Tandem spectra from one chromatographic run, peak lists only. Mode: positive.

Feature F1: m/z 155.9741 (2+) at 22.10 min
110.0713,100
150.9689,22
132.9583,18
111.9844,8
70.9579,7
95.0604,6
83.0603,3
88.9684,3
129.9950,3

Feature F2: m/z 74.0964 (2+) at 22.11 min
74.0964,100
57.0338,4
56.0498,3
91.6231,1
57.0702,1

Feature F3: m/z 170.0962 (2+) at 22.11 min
170.0965,100
111.0917,20
124.0870,13
92.0494,9
93.0573,7
70.0652,4
109.0761,3
68.0495,1
59.0606,1
112.0757,1
145.9668,1
72.0808,1
163.9772,1

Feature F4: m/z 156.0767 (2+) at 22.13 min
110.0713,100
150.9689,21
156.0768,18
132.9583,18
111.9844,8
70.9579,6
95.0604,6
83.0604,3
88.9684,3
129.9951,2

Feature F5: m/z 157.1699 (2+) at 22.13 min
157.1700,100
140.1434,76
58.0654,57
111.0746,13
111.0077,7
139.0025,3
84.0808,3
110.0713,3
115.9641,3
68.9972,2
111.0688,2
83.0854,2

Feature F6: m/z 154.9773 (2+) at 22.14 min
149.9720,100
131.9614,76
69.9611,11
67.0544,8
167.9826,7
109.1012,4
154.9775,4
113.9505,3
71.9402,3
172.9881,3

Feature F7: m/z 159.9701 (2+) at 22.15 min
118.9674,100
154.9647,39
136.9542,10
133.9909,8
59.9305,8
95.9513,6
172.9752,6
77.9407,4
177.9808,4
100.9566,3

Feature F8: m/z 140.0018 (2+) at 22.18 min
98.9754,100
116.9720,98
116.9859,83
134.9966,48
58.0654,38
56.9651,16
57.9351,12
74.0965,12
153.0072,6
83.0491,3
55.0545,2

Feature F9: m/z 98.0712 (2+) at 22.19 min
98.0712,100
70.0652,50
98.0684,19
57.0450,15
56.0497,14
81.0448,14
91.6232,9
100.7659,8
104.6110,8
95.5793,8
72.1890,8
65.1175,8
89.3839,8
90.3870,8
64.9514,7
51.2850,7
95.0102,7
72.6698,7
66.8317,7
60.2485,7
59.4058,7
55.0182,6

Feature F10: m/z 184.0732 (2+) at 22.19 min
184.0734,100
86.0964,56
124.9999,39
60.0810,12
125.1074,4
71.0730,2
98.9843,2
104.1070,2

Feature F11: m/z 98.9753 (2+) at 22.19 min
56.9651,100
116.9859,46
98.9754,45
57.9351,10
88.0043,3
97.0096,3
71.0492,2

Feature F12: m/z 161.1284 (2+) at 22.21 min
72.0808,100
84.0808,32
144.1019,30
161.1283,4
130.0863,3

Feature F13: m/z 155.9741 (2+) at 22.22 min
110.0713,100
150.9689,34
132.9583,31
111.9844,13
70.9579,11
95.0604,6
88.9684,4
72.9371,3
129.9950,3
83.0604,3
155.9743,3

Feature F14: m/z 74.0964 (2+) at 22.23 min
74.0964,100
57.0338,5
56.0498,4
91.6224,1

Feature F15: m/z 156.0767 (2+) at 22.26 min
110.0713,100
150.9689,38
132.9583,29
156.0768,20
111.9844,13
70.9579,10
95.0603,6
88.9684,5
83.0603,4
129.9950,3
90.9477,2
173.9849,2

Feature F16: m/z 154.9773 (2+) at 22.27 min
149.9720,100
131.9614,78
69.9611,11
67.0544,10
109.1013,7
167.9826,7
154.9774,3
113.9507,3
81.0699,3
172.9880,3
71.9402,2
95.0856,2

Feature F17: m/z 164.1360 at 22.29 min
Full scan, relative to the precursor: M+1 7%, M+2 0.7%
89.0598,100
58.0735,89
90.0631,86
153.0613,60
97.9188,52
72.0736,48
79.0679,46
57.0702,46
56.0579,44
63.9277,42
95.0802,41

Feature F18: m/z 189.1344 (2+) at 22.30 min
84.0808,100
130.0863,95
60.0810,47
189.1347,22
144.1132,20
116.0706,9
70.0652,8
74.0713,7
144.1385,6
172.1080,5
126.1026,3
60.0559,3

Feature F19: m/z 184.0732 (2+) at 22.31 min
184.0734,100
86.0964,53
124.9999,38
60.0810,11
125.1074,5
104.1071,2
71.0730,2
98.9841,1

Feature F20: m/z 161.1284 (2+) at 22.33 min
72.0808,100
144.1020,30
84.0808,28
161.1284,4
130.0864,2

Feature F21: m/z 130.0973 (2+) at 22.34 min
84.0807,100
70.0651,11
71.0491,4
60.0558,2

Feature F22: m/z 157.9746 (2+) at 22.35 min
116.9719,100
152.9692,42
131.9954,9
134.9586,9
93.9559,7
57.9351,7
112.0869,6
70.0652,6
170.9798,5
175.9852,5
98.9612,4
98.9753,4
75.9453,4
141.1467,3
116.0706,2
134.9964,2

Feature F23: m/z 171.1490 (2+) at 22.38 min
171.1492,100
89.0710,84
72.0444,62
83.0855,19
55.0546,6
130.0864,6
84.0809,4
111.0917,3
112.0950,3
129.0658,2
107.0856,2

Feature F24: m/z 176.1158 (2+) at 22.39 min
60.0559,100
71.0685,95
117.0740,87
70.0652,77
131.1009,36
116.0706,34
159.0956,33
61.0529,20
176.1158,19
61.0592,16
116.9719,12
113.0902,9
130.0976,9
73.0842,7
159.0894,6
131.0947,6
158.1116,6
72.0808,5
112.0869,4
133.9746,4
131.9953,3
152.9693,3

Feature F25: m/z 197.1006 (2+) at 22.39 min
179.0904,100
138.0526,81
137.0686,64
150.9689,58
180.0744,43
162.0638,41
155.9742,41
173.9849,40
111.9844,35
132.9583,31
197.1013,18
129.9951,16
82.0376,8
70.9580,6
95.0857,6
65.0112,4
81.0700,4
137.0962,3
69.0699,3
149.9724,3
121.1011,2

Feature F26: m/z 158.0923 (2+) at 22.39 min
116.9720,100
152.9693,42
158.0921,32
134.9587,9
112.0870,9
70.0652,9
131.9955,8
57.9351,8
93.9560,7
170.9798,5
98.9754,5
75.9453,4
175.9852,4
98.9613,4
116.0707,4
141.1467,4
58.0654,2

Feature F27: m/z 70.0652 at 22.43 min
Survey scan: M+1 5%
70.0652,100
68.0496,2

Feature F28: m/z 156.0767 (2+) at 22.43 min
110.0713,100
150.9689,29
132.9583,25
156.0768,19
111.9844,10
70.9579,8
95.0604,6
83.0604,4
88.9684,3
129.9950,2
90.9477,2
72.9372,2

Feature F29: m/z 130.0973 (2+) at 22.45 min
84.0808,100
70.0652,18
130.0973,9
71.0492,6
60.0559,3
112.0869,3

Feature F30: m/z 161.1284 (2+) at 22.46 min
72.0808,100
84.0808,35
144.1020,29
130.0864,6
161.1282,5
87.0441,3

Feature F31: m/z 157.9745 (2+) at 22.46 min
116.9719,100
152.9693,39
112.0869,15
70.0652,13
134.9586,10
131.9954,9
57.9351,7
93.9559,6
116.0706,6
170.9798,6
175.9853,5
141.1467,5
98.9754,5
75.9453,4
98.9613,3
58.0654,2

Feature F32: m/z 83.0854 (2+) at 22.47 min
55.0546,100
83.0855,7
53.0390,4
53.0026,3
56.0498,2

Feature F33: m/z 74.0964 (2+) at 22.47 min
74.0964,100
56.0498,8
57.0338,6

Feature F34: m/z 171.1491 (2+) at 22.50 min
171.1492,100
89.0709,89
72.0444,61
83.0855,17
55.0546,4
130.0864,2

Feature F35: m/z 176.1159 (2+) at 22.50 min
60.0559,100
71.0685,98
117.0739,89
70.0652,78
159.0956,37
116.0706,36
131.1009,35
176.1158,19
61.0529,19
61.0592,19
113.0902,12
116.9719,11
130.0976,10
131.0947,7
73.0842,7
159.0894,6
72.0808,6
158.1118,5
152.9692,4
131.9956,3
112.0868,3
115.1060,3

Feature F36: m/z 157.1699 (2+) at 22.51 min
157.1700,100
140.1435,79
58.0654,56
70.0652,17
111.0747,9
111.0077,8
112.0869,6
139.0028,4
84.0809,4
68.9972,3
98.0600,3
110.0714,2
115.0866,2
55.0545,2
113.1074,2
133.9747,2
83.0855,2
115.9642,2

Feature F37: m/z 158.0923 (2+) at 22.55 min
116.9719,100
158.0920,50
152.9692,37
112.0869,15
70.0652,13
134.9586,9
131.9954,9
57.9351,8
93.9559,7
116.0706,7
98.9753,5
170.9799,5
141.1467,5
175.9852,5
98.9613,4
75.9453,4
72.0808,3
58.0654,2

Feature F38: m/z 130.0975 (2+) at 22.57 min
84.0808,100
70.0652,50
130.0974,26
71.0492,17
60.0559,11
112.0869,8
89.0597,3
88.0757,3

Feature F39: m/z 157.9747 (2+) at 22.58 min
116.9719,100
152.9692,38
134.9587,10
131.9955,9
57.9351,9
112.0869,7
93.9559,7
70.0652,6
170.9798,5
175.9852,4
75.9453,4
98.9754,4
98.9612,4
116.0706,3
141.1465,2
72.0808,2

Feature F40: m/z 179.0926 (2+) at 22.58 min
137.0822,100
95.0603,19
179.0919,13
161.0962,9
91.6233,9
164.0403,8
59.0494,8
119.0856,5
95.0855,4
68.0496,4
121.0646,4
109.1011,3
121.1011,3
81.0697,3
105.0699,3
135.8974,3
133.1010,2
161.0821,2
139.7700,2
188.0402,2
110.0712,2
184.0842,2

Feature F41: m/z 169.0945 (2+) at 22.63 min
109.0648,100
169.0951,94
81.0699,71
123.0804,43
109.1013,25
67.0544,22
123.1168,20
95.0856,19
85.0284,18
163.9770,10
111.0441,9
151.0757,8
69.0699,8
111.0918,7
113.0228,7
99.0806,6
93.0701,6
57.0701,5
141.0908,5
71.0493,5
83.0856,5
68.2341,5

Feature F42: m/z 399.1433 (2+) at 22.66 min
136.0618,100
250.0931,87
97.0284,83
102.0549,49
56.0498,13
74.0600,7
61.0109,5
145.0318,5
74.0236,4
69.0336,4
298.0962,3
163.0422,3
84.0443,2

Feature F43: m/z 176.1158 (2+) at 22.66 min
71.0685,100
60.0559,98
117.0739,89
70.0652,76
131.1008,36
116.0706,36
116.9719,32
159.0956,32
61.0529,19
176.1158,19
61.0592,18
152.9693,12
113.0902,10
130.0975,9
133.9747,8
131.9955,7
131.0946,7
73.0842,6
159.0893,5
72.0808,5
158.1118,5
157.9745,4

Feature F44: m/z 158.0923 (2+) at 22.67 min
116.9719,100
152.9692,35
158.0915,19
134.9586,14
131.9954,8
57.9351,8
93.9559,7
98.9753,7
70.0652,6
112.0869,6
75.9453,4
175.9853,4
98.9612,4
170.9799,3
141.1465,2
116.0705,2

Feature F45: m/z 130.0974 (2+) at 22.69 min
84.0807,100
70.0652,44
130.0974,23
71.0492,17
60.0558,9
112.0869,7
89.0596,3
88.0757,3
84.0444,2

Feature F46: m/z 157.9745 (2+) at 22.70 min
116.9719,100
152.9692,38
134.9586,9
131.9954,8
112.0869,7
57.9354,7
93.9559,7
70.0652,5
170.9797,5
98.9753,5
175.9852,4
98.9612,4
75.9457,4
116.0706,3
141.1467,2

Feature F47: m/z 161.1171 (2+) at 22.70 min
72.0808,100
84.0807,39
144.1020,31
87.0440,30
133.0649,11
119.9676,10
79.0290,6
133.1014,4
105.0698,3
130.0863,3
59.0493,3
155.9651,3
119.0856,3
68.0495,3
120.0556,2
118.9674,2
93.0445,2
119.9712,2

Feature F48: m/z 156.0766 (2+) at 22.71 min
110.0713,100
132.9583,18
156.0767,18
150.9689,17
70.9579,6
111.9844,6
95.0604,5
58.0654,3
83.0603,3

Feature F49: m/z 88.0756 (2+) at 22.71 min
88.0757,100
70.0652,25
60.0446,4
72.9981,4
71.0492,2
71.0686,1
56.0497,1

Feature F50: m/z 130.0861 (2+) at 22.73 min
84.0808,100
70.0652,62
130.0863,52
71.0492,25
60.0559,14
112.0869,11
89.0597,6
88.0757,5
84.0444,2

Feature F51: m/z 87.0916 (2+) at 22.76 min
87.0917,100
70.0652,58
59.0494,5
59.0607,5

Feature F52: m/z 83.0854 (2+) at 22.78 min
55.0545,100
83.0855,7
53.0389,3
53.0025,3

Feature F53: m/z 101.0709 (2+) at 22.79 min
57.0702,100
59.0606,25
55.0546,25
60.0446,7
53.0025,6
59.0494,5
101.0710,5
72.0808,2
56.0498,2
84.0808,2

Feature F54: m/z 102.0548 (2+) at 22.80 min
56.0498,100
84.0444,40
85.0648,40
60.0447,34
102.0550,31
58.0735,25
57.0702,24
60.0810,22
67.0544,13
74.0601,12
84.0809,8
74.0237,4
58.0654,4
59.0606,4
74.0964,4
57.0338,2

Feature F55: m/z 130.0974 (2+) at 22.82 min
84.0808,100
70.0652,45
130.0975,26
71.0492,18
60.0559,11
112.0869,7
89.0597,6
84.0444,4
88.0757,4

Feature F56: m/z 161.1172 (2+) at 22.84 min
72.0808,100
87.0441,49
144.1020,29
84.0808,29
133.0648,17
119.9676,14
118.9675,10
120.0557,10
119.0858,9
79.0291,9
133.1014,8
105.0699,8
57.0702,5
119.9713,5
154.9650,4
68.0496,3
59.0494,3
155.9645,2
105.3248,2
93.0447,2
140.1778,2
89.6186,2

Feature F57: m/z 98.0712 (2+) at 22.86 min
98.0713,100
81.0447,67
57.0450,34
54.0342,19
71.0604,3
70.0652,3

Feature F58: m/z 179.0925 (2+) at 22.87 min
137.0823,100
95.0604,23
179.0930,11
161.0959,5
59.0494,5
68.0495,5
119.0856,4
95.0855,3
161.0823,3
121.0647,3
164.0405,3
109.1013,3
110.0713,3
120.0556,3

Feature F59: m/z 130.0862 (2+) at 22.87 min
84.0808,100
70.0652,50
130.0864,49
71.0492,20
60.0559,11
112.0869,8
89.0597,8
84.0444,6
88.0757,5
86.0059,3

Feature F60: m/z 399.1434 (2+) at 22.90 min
136.0619,100
250.0932,91
97.0285,79
102.0550,51
56.0498,14
74.0601,8
61.0109,5
145.0318,5
74.0237,4
69.0336,4
84.0444,3
298.0966,3
163.0424,2

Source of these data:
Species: Mus musculus
MS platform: Thermo Exactive Plus Orbitrap
Method: HILIC, positive mode
Genotype: wild type
Material: bone marrow-derived macrophages
Time: 9 h
Treatment: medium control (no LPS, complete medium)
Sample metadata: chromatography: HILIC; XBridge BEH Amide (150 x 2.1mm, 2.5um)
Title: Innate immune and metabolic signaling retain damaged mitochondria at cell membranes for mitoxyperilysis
